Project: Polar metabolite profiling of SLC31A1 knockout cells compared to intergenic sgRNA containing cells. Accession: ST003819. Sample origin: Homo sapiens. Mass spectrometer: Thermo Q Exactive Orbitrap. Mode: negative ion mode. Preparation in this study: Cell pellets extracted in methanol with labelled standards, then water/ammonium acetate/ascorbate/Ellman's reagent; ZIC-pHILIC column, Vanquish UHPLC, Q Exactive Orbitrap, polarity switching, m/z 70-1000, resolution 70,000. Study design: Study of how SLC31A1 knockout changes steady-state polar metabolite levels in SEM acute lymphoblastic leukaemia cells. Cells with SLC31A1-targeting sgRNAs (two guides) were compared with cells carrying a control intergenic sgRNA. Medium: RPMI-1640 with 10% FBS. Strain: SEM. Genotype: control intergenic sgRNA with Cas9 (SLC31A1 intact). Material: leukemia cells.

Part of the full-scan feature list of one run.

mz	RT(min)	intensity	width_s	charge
350.975	4.77	1.4e8	72	-
201.002	4.77	7.0e6	61	-
257.959	4.77	5.0e6	34	-
164.018	4.77	3.8e6	57	-
395.167	4.79	4.3e6	13	-
258.985	4.81	4.3e8	71	-
138.986	4.81	4.2e8	71	-
273.976	4.81	6.5e7	71	-
257.996	4.81	2.2e7	70	-
140.982	4.81	2.1e7	71	-
204.979	4.81	1.2e7	65	-
201.992	4.81	1.0e7	67	-
203.995	4.81	9.9e6	56	1
258.094	4.81	8.9e6	38	-
258.000	4.81	8.6e6	68	-
277.975	4.81	6.6e6	70	-
394.763	4.81	5.5e6	52	-
257.955	4.81	3.5e6	33	-
94.996	4.81	3.2e6	16	-
218.990	4.81	2.7e6	59	-
200.018	4.83	2.7e7	68	-
212.984	4.83	9.3e6	67	-
107.991	4.83	7.7e6	95	-
394.757	4.83	7.2e6	13	-
214.995	4.83	4.2e6	39	-
233.977	4.83	3.7e6	30	-
243.990	4.83	2.7e6	7	-
196.979	4.85	2.3e7	63	2
260.969	4.85	4.3e6	32	-
205.974	4.85	3.3e6	40	-
174.984	4.87	8.5e6	13	-
111.994	4.87	4.9e6	78	-
225.997	4.87	4.5e6	49	-
138.991	4.87	3.4e6	13	-
82.996	4.87	3.3e6	90	-
189.979	4.87	2.7e6	54	-
173.026	4.87	2.5e6	23	-
257.970	4.89	2.1e7	72	-
351.979	4.89	2.1e7	72	-
217.986	4.89	1.7e7	69	-
304.978	4.89	8.8e6	59	-
394.930	4.89	7.3e6	7	-
395.007	4.89	4.5e6	17	-
207.982	4.89	4.3e6	52	-
235.977	4.89	4.1e6	54	-
197.977	4.89	3.3e6	17	-
306.962	4.89	3.2e6	7	-
184.023	4.89	3.1e6	40	-
233.981	4.91	2.9e7	67	-
261.996	4.91	8.6e6	54	-
189.992	4.91	6.1e6	65	-
228.996	4.91	5.3e6	42	-
257.981	4.93	3.1e9	71	-
259.984	4.93	3.3e8	71	-
138.020	4.93	3.5e7	71	-
135.986	4.93	8.1e6	84	-
394.750	4.93	5.2e6	9	-
795.940	4.93	5.1e6	41	-
188.984	4.93	4.5e6	30	-
206.990	4.93	4.1e6	45	-
153.988	4.93	3.1e6	22	-
152.989	4.94	1.6e8	81	1
110.991	4.94	7.6e7	29	-
275.979	4.94	6.1e7	70	-
260.980	4.94	3.5e7	71	-
245.981	4.94	2.1e7	69	-
227.005	4.94	1.9e7	70	1
162.002	4.94	7.1e6	64	-
229.959	4.94	4.6e6	102	-
122.991	4.96	5.1e7	78	-
198.990	4.96	1.1e7	68	-
258.091	4.96	8.2e6	29	-
171.015	4.96	7.5e6	68	-
395.173	4.96	7.0e6	42	-
106.996	4.96	6.5e6	20	-
398.967	4.96	6.3e6	59	-
168.045	4.96	3.5e6	13	-
230.982	4.98	1.0e7	69	-
232.974	5.00	3.8e7	70	-
139.989	5.00	2.8e7	34	-
177.979	5.00	5.1e6	31	-
134.007	5.00	5.0e6	68	-
202.987	5.00	4.0e6	46	-
154.003	5.00	2.9e6	20	-
197.987	5.02	1.3e8	72	-
244.973	5.02	1.2e7	63	-
172.023	5.02	1.1e7	70	-
395.000	5.02	8.9e6	76	-
87.997	5.02	8.7e6	20	-
228.978	5.02	8.3e6	69	-
307.004	5.02	6.1e6	68	-
258.004	5.02	5.1e6	69	-
256.974	5.02	4.9e6	23	-
307.000	5.02	4.2e6	71	-
173.007	5.02	3.8e6	41	-
259.977	5.04	2.7e8	71	-
229.987	5.04	2.4e8	70	1
306.967	5.04	6.7e6	75	-
305.970	5.04	5.9e6	65	-
258.088	5.04	5.3e6	24	-
212.018	5.04	3.6e6	41	-
110.991	5.06	6.4e7	8	-
257.875	5.06	6.5e6	30	-
257.959	5.06	4.5e6	18	-
169.992	5.08	1.3e8	65	-
307.989	5.08	9.9e7	73	-
199.010	5.08	2.2e7	71	1
124.994	5.08	1.1e7	94	-
175.010	5.08	8.8e6	61	-
277.990	5.08	5.7e6	41	-
198.002	5.08	3.8e6	62	-
232.986	5.08	3.4e6	59	-
259.970	5.08	3.3e6	13	-
308.981	5.10	7.3e7	69	-
213.992	5.10	1.9e7	69	-
216.979	5.10	1.5e7	68	-
277.996	5.10	5.2e6	54	-
231.990	5.12	2.8e7	70	-
155.993	5.12	2.2e7	69	-
215.995	5.12	8.8e6	62	-
301.011	5.12	7.5e6	67	-
321.985	5.12	7.4e6	30	-
199.982	5.12	7.1e6	52	-
243.985	5.12	2.9e6	31	-
394.965	5.14	3.3e9	77	-
306.985	5.14	8.2e8	71	-
87.885	5.14	3.1e7	17	-
308.990	5.14	1.2e7	61	-
170.995	5.14	9.7e6	70	-
395.168	5.14	6.7e6	29	-
257.868	5.14	6.4e6	36	-
278.983	5.14	5.8e6	47	-
201.021	5.14	5.7e6	64	-
152.984	5.14	3.3e6	53	-
155.976	5.14	2.9e6	17	-
260.992	5.16	5.6e7	69	-
303.974	5.16	5.4e7	69	-
87.884	5.16	9.9e6	11	-
394.757	5.16	7.2e6	24	-
234.985	5.16	5.1e6	11	-
247.977	5.16	3.1e6	34	-
276.988	5.17	6.1e7	69	-
394.938	5.17	2.0e7	76	-
153.992	5.17	1.0e7	21	-
138.980	5.17	3.3e6	48	-
243.990	5.17	3.3e6	21	-
176.984	5.17	2.8e6	57	-
261.981	5.19	2.4e7	69	-
242.982	5.19	2.2e7	68	-
395.174	5.19	7.2e6	13	-
234.969	5.19	3.9e6	70	-
258.008	5.19	2.7e6	28	-
790.942	5.21	6.8e8	57	1
123.999	5.21	1.2e7	59	-
87.997	5.21	1.0e7	17	-
151.981	5.21	9.9e6	63	-
112.987	5.21	4.8e6	21	-
138.992	5.21	3.3e6	23	-
395.015	5.21	2.9e6	7	-
153.997	5.23	4.8e8	72	1
396.960	5.23	2.7e8	77	1
309.985	5.23	1.0e7	61	-
262.988	5.23	5.7e6	37	-
123.994	5.23	5.6e6	61	-
139.985	5.23	5.0e6	53	-
88.107	5.23	3.9e6	31	-
395.968	5.25	5.2e8	77	-
231.982	5.25	2.3e7	69	-
394.992	5.25	2.2e7	77	-
257.993	5.25	1.5e7	64	-
98.743	5.25	6.8e6	78	-
154.963	5.25	6.5e6	9	-
394.751	5.25	6.3e6	20	-
185.969	5.25	6.1e6	81	-
124.987	5.25	3.3e6	10	-
205.987	5.27	3.0e7	69	-
171.988	5.27	7.3e6	67	-
275.972	5.27	6.7e6	59	-
261.974	5.27	5.4e6	55	-
174.002	5.27	4.3e6	65	-
139.023	5.27	3.2e6	52	-
260.987	5.29	2.5e7	69	-
154.996	5.31	3.9e6	23	-
226.009	5.31	3.3e6	6	-
269.030	5.37	2.5e6	7	-
305.052	5.38	1.7e7	9	1
758.971	5.40	2.9e7	14	1
126.986	5.40	3.2e6	11	-
275.013	5.42	7.2e7	16	1
362.993	5.42	5.5e7	15	1
228.013	5.42	4.4e7	13	1
269.039	5.42	1.8e7	14	1
272.002	5.42	1.3e7	13	1
147.030	5.42	6.2e6	7	-
198.014	5.42	4.3e6	16	-
217.020	5.42	4.1e6	15	-
171.078	5.42	2.9e6	10	-
139.989	5.44	8.8e6	13	-
726.996	5.44	2.5e6	9	1
245.015	5.46	6.1e6	17	-
394.759	5.58	2.4e6	38	-
130.087	5.60	5.3e6	11	-
426.937	5.60	3.1e6	51	-
137.104	5.61	3.3e6	14	-
138.002	5.65	3.0e6	57	-
89.024	5.71	1.0e7	13	1
94.981	5.77	5.4e6	47	-
181.992	5.77	3.7e6	57	-
171.005	5.81	2.8e6	22	-
110.991	5.84	6.8e6	14	-
89.024	5.96	8.1e6	14	1
130.087	6.02	4.4e6	14	-
172.025	6.02	2.7e6	40	-
137.104	6.05	2.8e6	15	-
138.986	6.23	8.3e6	13	-
458.902	6.51	2.9e6	38	-
287.041	6.74	3.9e6	35	1
75.009	6.86	1.6e7	8	-
163.025	6.86	1.3e7	12	1
335.043	6.88	8.3e6	8	1
128.035	6.90	2.6e7	8	1
129.019	6.90	4.4e6	16	1
435.059	6.90	4.0e6	7	1
301.057	6.90	3.0e6	20	1
364.991	6.92	2.1e8	9	1
173.009	6.92	7.9e7	16	1
263.041	6.92	1.9e7	8	1
321.001	6.92	7.0e6	8	1
111.009	6.92	6.7e6	18	1
120.999	6.92	4.9e6	8	1
147.030	6.92	4.2e6	9	1
165.997	6.92	3.4e6	9	1
152.035	6.94	1.2e7	8	1
274.000	6.94	9.3e6	8	1
191.020	6.94	5.2e6	9	1
258.062	6.94	4.7e6	8	1
201.041	6.94	4.1e6	9	1
123.999	6.94	4.0e6	13	1
291.053	6.94	3.8e6	7	1
317.052	6.94	3.0e6	10	1
230.010	6.94	2.8e6	8	1
146.046	6.94	2.7e6	8	-
89.024	6.96	3.5e7	5	-
193.035	6.96	6.4e6	8	1
177.041	6.96	3.1e6	9	1
119.035	6.97	1.2e7	8	1
275.041	6.97	3.2e6	11	1
286.919	6.97	2.5e6	132	-
335.062	6.99	5.3e7	14	1
124.988	6.99	1.5e7	8	1
162.041	6.99	2.9e6	8	-
139.999	6.99	2.5e6	8	-
89.024	7.01	4.9e7	7	1
94.981	7.01	5.2e6	10	-
199.025	7.03	1.4e7	8	1
187.025	7.03	2.6e6	15	1
217.035	7.05	5.5e6	12	1
207.051	7.05	5.0e6	15	1
265.056	7.05	3.0e6	12	1
75.009	7.07	3.5e7	5	-
293.051	7.07	3.2e7	40	1
75.009	7.15	1.2e8	6	1
159.011	7.15	3.9e7	8	1
158.014	7.15	1.0e7	8	1
99.009	7.17	2.2e7	12	1
331.012	7.17	1.1e7	9	1
323.026	7.17	4.6e6	9	1
245.011	7.17	4.0e6	9	1
330.015	7.17	2.6e6	9	-
75.009	7.19	1.1e8	10	1
362.054	7.19	3.5e6	8	-
71.014	7.19	2.9e6	10	1
192.051	7.21	2.1e7	12	1
307.067	7.26	2.7e6	23	1
191.020	7.34	7.6e6	12	1
323.062	7.34	5.1e6	13	1
129.019	7.34	4.8e6	12	1
233.030	7.34	4.1e6	12	1
261.061	7.34	3.0e6	25	1
333.019	7.40	8.0e6	14	1
114.056	7.40	5.6e6	12	1
289.029	7.40	5.4e6	13	1
182.046	7.45	1.7e7	10	1
215.020	7.45	6.4e6	12	1
94.981	7.47	7.4e6	35	-
105.019	7.49	5.7e6	5	-
231.051	7.49	3.3e6	14	-
213.041	7.49	3.1e6	10	1
189.021	7.57	2.7e6	8	-
94.981	7.63	7.7e6	21	-
163.025	7.65	5.0e6	24	-
105.015	7.65	4.5e6	11	-
105.019	7.69	1.1e9	14	1
105.015	7.72	8.5e6	11	-
105.016	7.72	6.5e6	11	-
104.990	7.72	5.0e6	9	-
72.993	7.72	3.0e6	13	-
341.018	7.74	4.6e7	10	1
234.991	7.74	2.1e7	10	1
105.023	7.74	7.8e6	7	1
119.035	7.74	3.8e6	14	-
219.032	7.76	3.0e8	18	1
218.035	7.76	7.5e7	18	1
253.002	7.76	4.7e7	15	1
104.991	7.76	3.9e6	9	-
105.049	7.76	3.2e6	14	-
105.024	7.78	3.4e6	10	-
165.040	7.84	5.9e6	11	1
330.980	7.84	5.4e6	11	1
403.061	7.84	2.4e6	22	-
306.064	7.91	6.4e6	10	1
303.052	7.91	2.7e6	16	-
192.051	7.93	1.7e7	12	1
329.032	7.93	2.5e6	12	1
229.035	7.93	2.4e6	14	1
215.020	7.95	1.3e7	12	1
304.048	7.95	1.0e7	16	-
127.004	7.97	1.6e7	12	1
170.994	7.97	9.5e6	12	1
94.981	7.99	7.7e6	7	-
234.062	8.01	3.3e6	13	1
190.036	8.03	2.8e7	25	1
293.051	8.03	1.2e7	18	1
305.068	8.03	4.4e6	10	1
217.035	8.03	3.7e6	14	-
335.062	8.03	3.6e6	21	-
301.057	8.03	2.5e6	13	1
130.015	8.05	3.3e7	24	-
131.035	8.05	3.7e6	10	1
321.083	8.05	2.6e6	15	1
263.041	8.05	2.6e6	23	1
229.959	8.07	7.8e6	13	1
402.991	8.09	8.4e6	13	1
334.059	8.09	7.9e6	9	-
335.079	8.09	4.3e6	8	1
291.072	8.09	3.8e6	21	1
249.042	8.11	3.8e7	12	1
248.046	8.11	9.1e6	12	1
349.078	8.11	4.2e6	18	-
204.051	8.11	3.6e6	14	1
88.004	8.13	1.2e7	12	1
366.085	8.13	7.3e6	7	1
279.053	8.14	7.2e7	9	1
222.062	8.14	1.9e7	10	1
278.057	8.14	1.9e7	8	-
154.015	8.14	4.9e6	29	-
313.023	8.14	4.5e6	8	-
394.080	8.14	2.7e6	8	1
94.981	8.16	8.0e6	22	-
201.041	8.18	1.1e7	14	1
277.037	8.18	9.6e6	13	1
345.075	8.20	3.1e6	8	1
373.070	8.24	3.6e6	6	1
335.043	8.26	9.9e7	9	1
201.052	8.26	5.5e7	10	1
334.047	8.26	2.5e7	9	-
369.013	8.28	7.6e6	8	1
365.084	8.28	4.8e6	9	-
337.058	8.30	4.5e7	9	1
336.062	8.30	1.1e7	9	-
307.048	8.32	1.0e8	19	1
306.051	8.32	2.8e7	18	-
263.058	8.32	4.6e6	18	-
117.019	8.32	3.1e6	6	-
515.034	8.32	2.8e6	8	-
371.029	8.32	2.7e6	8	-
339.074	8.34	9.4e6	9	1
101.024	8.34	3.9e6	14	-
338.077	8.34	2.9e6	9	-
163.025	8.36	5.3e8	14	1
103.004	8.36	1.6e8	13	1
327.057	8.36	1.6e7	11	1
341.018	8.36	1.3e7	14	1
487.039	8.36	9.5e6	8	1
329.073	8.36	8.0e6	9	1
308.067	8.37	1.6e7	14	-
299.062	8.37	5.9e6	11	-
343.034	8.37	4.6e6	13	1
71.014	8.37	3.2e6	7	-
165.040	8.39	5.0e8	11	1
309.063	8.39	6.4e7	14	1
323.008	8.39	1.3e7	10	1
353.018	8.39	3.7e6	9	1
245.043	8.39	3.3e6	10	-
489.055	8.39	2.7e6	8	1
459.044	8.41	1.6e7	9	1
325.023	8.41	6.2e6	9	1
461.061	8.41	4.1e6	6	1
87.009	8.41	2.6e6	9	-
135.030	8.43	2.7e9	13	1
136.033	8.43	1.3e8	11	1
295.013	8.43	3.1e7	8	1
75.009	8.43	2.7e7	10	1
431.050	8.43	2.3e7	8	1
117.019	8.43	1.2e7	7	-
271.067	8.43	1.2e7	9	1
147.030	8.43	8.0e6	52	-
391.000	8.43	4.6e6	13	1
313.023	8.45	4.9e7	10	1
89.024	8.45	9.8e6	13	-
